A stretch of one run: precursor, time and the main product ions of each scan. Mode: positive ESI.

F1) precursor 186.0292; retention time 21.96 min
[73.046 13]
[75.026 24]
[84.960 100]
[97.102 5]
[97.991 8]
[100.025 4]
[100.968 4]
[101.950 11]
[101.977 6]
[102.971 7]
[113.966 5]
[116.003 11]
[116.931 4]
[116.972 4]
[117.980 8]
[118.942 4]
[119.952 5]
[119.974 4]
[125.987 4]
[126.967 4]
[128.020 10]
[143.996 4]
[181.953 6]

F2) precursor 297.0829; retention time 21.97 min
[73.046 14]
[84.960 6]
[214.920 5]
[225.044 12]
[232.927 4]
[248.990 12]
[249.989 5]
[250.939 4]
[265.021 39]
[266.023 10]
[267.000 31]
[267.019 6]
[268.001 7]
[281.052 49]
[282.052 13]
[283.031 100]
[284.031 24]
[285.028 9]
[295.195 6]

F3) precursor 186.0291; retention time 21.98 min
[56.965 7]
[73.047 17]
[75.026 16]
[83.086 6]
[84.960 100]
[90.948 5]
[97.991 11]
[99.972 9]
[100.025 5]
[100.938 5]
[101.950 16]
[102.970 4]
[114.970 4]
[115.025 5]
[116.970 4]
[118.943 7]
[119.952 6]
[121.966 7]
[127.976 5]
[128.963 4]
[131.000 10]
[132.928 6]
[135.945 4]
[136.952 10]
[143.996 12]
[146.029 5]
[156.974 5]
[164.984 6]

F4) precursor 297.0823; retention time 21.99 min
[73.047 10]
[186.923 8]
[207.035 4]
[225.042 15]
[226.044 7]
[232.929 4]
[248.988 18]
[250.939 6]
[257.247 5]
[265.020 41]
[266.019 11]
[267.000 33]
[267.021 5]
[267.999 10]
[281.052 50]
[282.051 16]
[283.031 100]
[284.031 29]
[285.029 19]
[286.030 4]
[295.194 5]

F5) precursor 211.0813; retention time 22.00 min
[84.960 5]
[169.076 33]
[170.080 4]
[185.072 6]
[192.068 6]
[193.076 100]
[194.080 15]

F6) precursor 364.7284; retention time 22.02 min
[83.085 20]
[84.960 21]
[97.992 26]
[118.065 13]
[123.117 13]
[136.930 44]
[154.940 38]
[172.952 22]
[188.919 100]
[192.958 93]
[194.934 14]
[210.968 70]
[214.918 16]
[219.939 13]
[228.978 75]
[231.119 13]
[233.965 14]
[237.091 14]
[246.985 30]
[260.961 15]
[263.001 17]
[271.909 18]
[279.091 14]
[281.183 15]
[293.178 32]
[304.029 21]
[311.187 44]
[327.174 13]
[327.238 17]
[331.216 25]
[333.249 16]
[335.153 54]
[341.235 33]
[342.251 13]
[346.248 13]
[359.251 25]

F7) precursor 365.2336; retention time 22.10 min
[57.069 9]
[95.085 12]
[136.932 41]
[137.134 10]
[154.940 17]
[172.952 14]
[181.027 10]
[188.919 53]
[192.956 84]
[195.959 10]
[205.004 13]
[206.929 24]
[210.969 100]
[214.918 11]
[215.997 10]
[218.996 10]
[224.939 14]
[228.979 49]
[237.118 14]
[244.143 9]
[248.013 10]
[248.937 12]
[259.852 10]
[281.191 9]
[309.967 10]
[311.188 45]
[313.205 48]
[314.206 15]
[317.144 17]
[323.226 15]
[329.979 10]
[334.251 9]
[339.221 17]
[341.240 27]
[343.881 15]
[359.245 18]

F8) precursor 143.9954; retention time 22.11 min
[56.942 8]
[56.965 9]
[62.929 18]
[64.927 6]
[66.020 4]
[82.014 4]
[84.960 100]
[91.055 15]
[97.029 5]
[97.991 11]
[98.974 4]
[101.951 11]
[102.970 11]
[118.065 9]
[121.966 18]
[122.018 6]
[123.964 6]
[131.962 6]

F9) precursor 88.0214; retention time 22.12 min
[53.018 7]
[55.935 16]
[55.980 30]
[56.965 42]
[59.961 6]
[60.986 6]
[68.965 7]
[70.065 82]
[71.069 13]
[71.941 5]
[72.045 5]
[72.937 100]
[73.937 6]
[77.943 15]
[81.938 19]
[82.981 25]
[86.061 9]

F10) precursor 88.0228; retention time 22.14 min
[55.934 31]
[55.981 20]
[56.965 100]
[57.935 10]
[60.951 20]
[68.049 14]
[70.065 88]
[72.938 67]
[74.938 13]
[79.942 24]
[81.937 37]
[82.981 51]

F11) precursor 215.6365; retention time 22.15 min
[69.070 20]
[73.047 17]
[74.932 24]
[82.015 15]
[82.980 8]
[84.010 35]
[84.960 100]
[90.904 18]
[95.087 15]
[97.992 21]
[98.976 19]
[99.987 12]
[100.989 13]
[102.021 20]
[102.972 12]
[107.049 8]
[112.991 9]
[113.987 11]
[114.972 12]
[125.986 15]
[131.001 90]
[131.930 27]
[132.904 11]
[149.013 59]
[149.941 20]
[158.927 12]
[160.991 11]
[168.012 8]
[176.941 11]
[178.000 10]
[186.925 8]
[187.121 11]
[195.083 27]
[211.099 8]
[211.941 8]
[213.093 34]

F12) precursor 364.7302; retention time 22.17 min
[59.050 10]
[112.991 9]
[113.060 10]
[136.931 22]
[154.944 18]
[162.956 10]
[172.951 9]
[188.918 70]
[192.958 100]
[206.927 11]
[208.965 9]
[210.969 87]
[211.116 11]
[214.077 9]
[224.238 9]
[224.939 17]
[228.980 64]
[234.010 9]
[248.932 9]
[251.893 11]
[255.857 10]
[271.042 10]
[284.924 9]
[295.194 9]
[296.197 9]
[311.192 29]
[313.206 17]
[316.947 9]
[323.225 13]
[329.202 10]
[333.250 31]
[337.167 12]
[341.131 16]
[341.237 38]
[342.241 16]
[353.219 11]

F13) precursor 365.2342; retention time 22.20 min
[74.931 17]
[100.023 11]
[133.062 13]
[136.931 57]
[154.943 29]
[182.927 12]
[183.020 11]
[188.076 11]
[188.918 95]
[192.858 11]
[192.957 80]
[195.112 12]
[206.929 16]
[210.968 100]
[214.958 17]
[224.942 11]
[228.980 59]
[229.984 19]
[230.999 14]
[246.988 12]
[250.937 19]
[257.143 23]
[261.099 13]
[286.951 16]
[289.216 11]
[296.904 15]
[305.036 14]
[311.190 36]
[313.206 16]
[319.123 15]
[323.226 37]
[334.254 25]
[341.137 20]
[341.237 29]
[342.242 12]
[359.082 11]

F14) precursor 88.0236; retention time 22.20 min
[44.980 15]
[55.934 18]
[55.980 33]
[56.965 88]
[57.934 8]
[57.976 10]
[59.930 7]
[65.964 13]
[68.002 11]
[68.048 13]
[69.034 31]
[70.065 100]
[71.941 8]
[72.938 92]
[80.940 7]
[81.938 47]
[82.981 31]
[86.012 9]

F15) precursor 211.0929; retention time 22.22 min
[84.960 4]
[169.077 30]
[185.072 6]
[192.069 6]
[193.077 100]
[194.080 16]

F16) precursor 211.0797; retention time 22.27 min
[169.076 32]
[185.072 7]
[192.069 6]
[193.077 100]
[194.079 15]

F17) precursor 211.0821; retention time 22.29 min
[84.960 6]
[169.077 30]
[170.079 4]
[185.072 7]
[192.068 5]
[193.076 100]
[194.080 15]

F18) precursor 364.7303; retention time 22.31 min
[84.961 14]
[102.056 10]
[136.931 28]
[154.940 16]
[176.965 19]
[188.920 64]
[192.957 100]
[206.931 33]
[210.045 12]
[210.968 95]
[221.001 10]
[224.119 10]
[224.940 37]
[227.061 10]
[228.979 61]
[229.074 15]
[246.994 10]
[248.942 13]
[258.151 10]
[266.928 12]
[270.889 13]
[280.897 12]
[284.081 10]
[296.196 16]
[297.062 10]
[311.048 11]
[311.191 52]
[317.022 11]
[317.888 10]
[321.211 11]
[323.228 10]
[325.205 11]
[330.204 10]
[333.250 14]
[341.237 19]
[359.250 18]

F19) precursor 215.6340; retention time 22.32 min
[60.044 9]
[69.072 8]
[72.080 10]
[72.087 7]
[74.931 10]
[81.069 7]
[82.981 17]
[84.010 34]
[84.960 100]
[88.952 9]
[90.903 9]
[95.086 7]
[97.991 7]
[98.976 10]
[100.991 9]
[101.951 10]
[102.021 19]
[110.107 10]
[113.985 8]
[114.971 10]
[117.996 7]
[127.008 9]
[128.070 7]
[131.003 41]
[131.930 28]
[132.932 6]
[133.933 6]
[143.039 7]
[149.012 32]
[149.940 13]
[151.937 7]
[158.156 9]
[177.008 24]
[178.019 6]
[195.085 29]
[213.092 36]

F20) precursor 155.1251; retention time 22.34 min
[57.070 8]
[58.960 28]
[63.002 11]
[68.015 11]
[69.019 8]
[70.980 14]
[71.930 9]
[74.931 64]
[84.030 10]
[84.960 80]
[85.014 18]
[87.062 16]
[88.991 10]
[90.948 17]
[92.949 7]
[96.081 18]
[96.996 7]
[97.992 26]
[100.094 9]
[100.990 7]
[102.022 9]
[102.092 22]
[106.076 10]
[108.045 9]
[111.012 8]
[113.006 14]
[113.071 7]
[115.023 10]
[119.949 9]
[124.992 7]
[130.015 8]
[130.999 13]
[133.046 7]
[143.029 8]
[152.951 8]
[153.139 100]

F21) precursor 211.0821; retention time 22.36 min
[84.960 5]
[169.076 28]
[185.071 5]
[192.069 5]
[193.076 100]
[194.080 17]

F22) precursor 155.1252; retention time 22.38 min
[56.964 13]
[58.961 27]
[67.934 9]
[68.980 14]
[70.980 26]
[72.082 7]
[72.961 14]
[74.931 68]
[82.064 6]
[82.981 8]
[83.976 8]
[84.012 10]
[84.960 100]
[85.964 6]
[87.062 14]
[87.994 6]
[88.991 12]
[90.996 7]
[91.055 7]
[93.991 8]
[98.987 9]
[99.986 24]
[100.024 7]
[102.938 7]
[104.983 6]
[113.012 6]
[115.009 7]
[115.956 6]
[116.071 11]
[120.079 7]
[128.018 7]
[129.024 8]
[145.051 7]
[147.032 7]
[153.004 6]
[153.139 79]

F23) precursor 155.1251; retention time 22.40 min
[57.035 8]
[63.001 7]
[67.054 12]
[68.017 18]
[68.965 7]
[69.070 7]
[69.944 8]
[70.065 29]
[70.981 26]
[71.931 7]
[72.961 9]
[72.986 13]
[74.931 48]
[75.043 9]
[79.053 14]
[82.981 8]
[84.959 79]
[86.956 9]
[87.014 8]
[99.988 13]
[102.021 7]
[102.091 9]
[105.067 8]
[106.004 9]
[106.992 8]
[107.000 8]
[113.985 9]
[115.958 14]
[116.004 7]
[122.978 9]
[125.004 7]
[125.107 12]
[134.108 8]
[143.002 7]
[148.007 8]
[153.139 100]

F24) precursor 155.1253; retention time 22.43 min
[56.965 6]
[58.065 7]
[58.960 11]
[59.031 7]
[66.019 6]
[67.020 7]
[67.935 12]
[68.017 6]
[68.024 8]
[70.943 7]
[70.981 20]
[70.985 18]
[72.084 7]
[74.931 97]
[84.011 6]
[84.960 100]
[85.015 7]
[85.027 7]
[88.953 7]
[91.024 8]
[97.991 7]
[98.978 6]
[100.938 7]
[101.025 7]
[102.020 6]
[105.035 9]
[110.097 7]
[111.082 8]
[111.094 8]
[115.957 14]
[116.001 7]
[116.977 9]
[121.018 6]
[128.987 6]
[131.026 6]
[153.139 80]

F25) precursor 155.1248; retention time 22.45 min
[56.965 24]
[60.950 6]
[67.934 6]
[68.016 9]
[68.943 6]
[69.069 6]
[70.979 11]
[72.080 6]
[74.931 30]
[82.064 7]
[82.981 6]
[83.976 6]
[84.959 31]
[88.990 14]
[96.081 6]
[97.970 8]
[97.990 6]
[98.976 9]
[98.985 11]
[99.986 8]
[100.025 15]
[102.022 11]
[105.000 7]
[106.994 6]
[109.006 6]
[109.102 6]
[112.077 6]
[113.963 10]
[126.110 7]
[129.023 12]
[130.024 9]
[130.067 10]
[131.003 6]
[141.026 8]
[142.086 6]
[153.139 100]

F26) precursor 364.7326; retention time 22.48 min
[95.086 21]
[123.118 26]
[136.931 50]
[177.005 20]
[182.084 20]
[188.921 92]
[192.957 99]
[194.993 34]
[206.929 58]
[208.045 22]
[210.970 71]
[211.987 28]
[214.005 22]
[228.979 70]
[237.988 20]
[239.233 22]
[244.996 30]
[251.097 31]
[267.038 23]
[273.005 22]
[275.896 20]
[282.223 28]
[292.936 20]
[293.181 29]
[300.913 39]
[308.013 21]
[311.194 39]
[313.908 21]
[314.212 25]
[318.928 22]
[321.090 47]
[322.216 40]
[335.246 21]
[341.235 100]
[342.242 28]
[360.250 40]

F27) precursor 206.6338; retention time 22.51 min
[84.960 100]
[125.987 6]
[169.076 8]
[190.033 6]
[193.076 21]

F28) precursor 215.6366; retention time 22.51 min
[56.965 10]
[58.960 11]
[67.055 8]
[72.043 8]
[74.047 10]
[74.931 22]
[76.928 7]
[81.071 13]
[82.014 7]
[82.981 12]
[84.010 20]
[84.960 100]
[85.962 7]
[97.992 24]
[100.990 8]
[101.023 7]
[102.021 11]
[110.977 9]
[112.990 14]
[119.002 10]
[128.986 13]
[130.017 8]
[131.002 65]
[131.930 16]
[133.927 10]
[133.970 18]
[148.979 8]
[149.016 23]
[149.940 7]
[158.932 8]
[165.990 8]
[177.009 19]
[187.121 11]
[188.922 11]
[195.080 17]
[213.094 71]

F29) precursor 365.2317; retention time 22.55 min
[69.068 12]
[71.086 16]
[97.991 14]
[136.933 32]
[142.125 11]
[154.945 13]
[172.955 16]
[188.919 42]
[190.953 13]
[190.961 11]
[192.958 74]
[193.962 17]
[206.929 23]
[208.963 13]
[210.968 100]
[213.042 11]
[224.939 16]
[228.982 39]
[229.981 13]
[244.995 16]
[250.935 11]
[275.892 11]
[276.931 12]
[285.279 18]
[293.181 21]
[295.193 17]
[299.191 15]
[311.191 39]
[313.205 27]
[322.860 15]
[324.330 12]
[331.218 14]
[341.237 27]
[342.231 11]
[342.252 12]
[359.252 17]

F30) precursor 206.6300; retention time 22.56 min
[84.960 100]
[125.987 8]
[169.077 8]
[193.077 22]

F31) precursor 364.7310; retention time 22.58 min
[76.039 8]
[76.930 8]
[98.986 13]
[136.934 14]
[154.941 16]
[162.916 9]
[164.023 9]
[172.952 10]
[181.052 9]
[184.991 12]
[188.919 44]
[190.963 13]
[192.959 100]
[205.105 12]
[206.930 17]
[210.968 49]
[213.003 8]
[215.994 8]
[224.934 10]
[228.980 52]
[230.932 14]
[232.966 11]
[238.030 10]
[254.009 8]
[284.964 8]
[291.155 10]
[293.178 17]
[311.192 48]
[312.194 13]
[313.210 16]
[329.201 12]
[333.247 8]
[335.246 18]
[339.223 10]
[341.238 17]
[359.248 8]

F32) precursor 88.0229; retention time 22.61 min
[55.934 5]
[55.981 15]
[56.965 19]
[57.934 6]
[57.970 4]
[60.045 5]
[68.049 4]
[69.953 4]
[70.065 100]
[71.069 9]
[71.940 6]
[72.046 7]
[72.937 34]
[79.019 15]
[81.937 11]
[82.980 9]

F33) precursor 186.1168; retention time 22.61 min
[84.960 100]
[97.969 5]
[97.991 17]
[99.987 8]
[100.023 5]
[101.950 31]
[102.971 4]
[114.971 4]
[116.971 8]
[117.980 4]
[118.945 6]
[143.997 4]

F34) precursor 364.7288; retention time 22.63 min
[67.054 9]
[71.086 12]
[84.959 18]
[85.101 19]
[95.049 9]
[101.077 9]
[136.930 39]
[148.038 10]
[154.940 15]
[174.948 16]
[188.919 32]
[192.957 64]
[194.962 8]
[210.969 100]
[215.019 8]
[224.939 32]
[228.982 28]
[229.008 8]
[229.076 16]
[233.985 11]
[246.994 10]
[251.247 9]
[281.212 9]
[293.179 24]
[297.118 9]
[300.918 9]
[311.190 60]
[312.193 18]
[313.205 27]
[315.239 8]
[318.924 12]
[323.231 8]
[330.967 8]
[340.895 12]
[341.236 51]
[344.947 9]

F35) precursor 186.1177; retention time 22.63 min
[72.938 6]
[74.930 4]
[84.960 100]
[97.969 8]
[97.991 11]
[99.988 7]
[100.937 6]
[100.992 6]
[101.950 16]
[101.977 5]
[102.952 6]
[114.973 5]
[116.971 8]
[117.979 5]
[119.950 5]
[119.962 4]
[128.938 4]
[143.997 6]

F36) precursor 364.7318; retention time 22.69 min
[84.959 13]
[85.105 11]
[136.931 34]
[138.936 10]
[154.940 20]
[167.141 18]
[181.949 11]
[183.070 16]
[188.918 51]
[190.953 12]
[192.957 100]
[193.958 15]
[206.931 35]
[208.961 18]
[210.968 72]
[211.972 14]
[224.938 16]
[228.978 70]
[229.076 25]
[230.929 10]
[241.892 11]
[246.990 15]
[266.186 11]
[276.954 13]
[278.987 11]
[293.181 12]
[311.190 49]
[313.206 28]
[316.236 11]
[322.138 15]
[323.225 20]
[331.214 24]
[333.250 12]
[339.219 12]
[341.235 20]
[349.057 12]

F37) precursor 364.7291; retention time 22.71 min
[84.960 14]
[93.070 17]
[131.003 13]
[136.932 32]
[144.980 11]
[172.952 18]
[188.918 100]
[190.964 10]
[192.913 14]
[192.959 65]
[206.930 23]
[210.969 69]
[212.983 11]
[224.941 22]
[228.978 73]
[230.927 16]
[231.980 11]
[232.962 14]
[246.990 11]
[247.086 15]
[263.006 19]
[266.896 10]
[271.047 10]
[272.906 12]
[284.982 12]
[286.884 11]
[293.181 21]
[295.192 14]
[301.090 20]
[312.195 14]
[313.204 23]
[323.228 13]
[333.249 23]
[334.251 18]
[341.235 24]
[342.240 19]

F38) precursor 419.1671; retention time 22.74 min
[58.065 9]
[84.960 14]
[109.100 10]
[137.131 9]
[230.931 9]
[232.927 12]
[290.918 14]
[295.191 19]
[312.973 10]
[313.206 59]
[314.210 16]
[329.850 10]
[331.215 23]
[337.114 60]
[338.123 9]
[339.221 13]
[341.234 13]
[343.270 9]
[347.860 12]
[349.259 9]
[355.126 49]
[356.130 18]
[358.421 11]
[359.118 9]
[373.137 92]
[374.138 20]
[375.171 24]
[375.855 17]
[390.246 9]
[391.146 100]
[392.149 14]
[393.148 17]
[398.184 10]
[399.194 9]
[409.155 11]
[416.201 19]

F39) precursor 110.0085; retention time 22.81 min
[55.934 16]
[55.981 55]
[56.965 53]
[56.999 12]
[64.984 12]
[65.039 36]
[67.935 19]
[68.983 100]
[69.983 25]
[70.980 22]
[71.940 13]
[72.938 49]
[77.999 11]
[81.937 33]
[82.013 15]
[82.980 12]
[84.960 16]
[85.012 11]
[86.993 64]
[90.948 36]
[91.054 42]
[92.049 12]
[93.020 12]
[93.058 26]
[94.041 33]
[95.954 14]
[96.987 34]
[97.994 11]
[98.986 10]
[99.949 68]
[100.025 23]
[102.957 34]
[106.066 11]
[108.081 19]

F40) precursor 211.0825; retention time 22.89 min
[169.076 29]
[170.079 4]
[185.071 5]
[192.069 4]
[193.076 100]
[194.080 15]

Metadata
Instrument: maXis
Study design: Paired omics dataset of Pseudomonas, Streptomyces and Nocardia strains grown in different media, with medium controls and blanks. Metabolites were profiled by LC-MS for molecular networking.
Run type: blank
Data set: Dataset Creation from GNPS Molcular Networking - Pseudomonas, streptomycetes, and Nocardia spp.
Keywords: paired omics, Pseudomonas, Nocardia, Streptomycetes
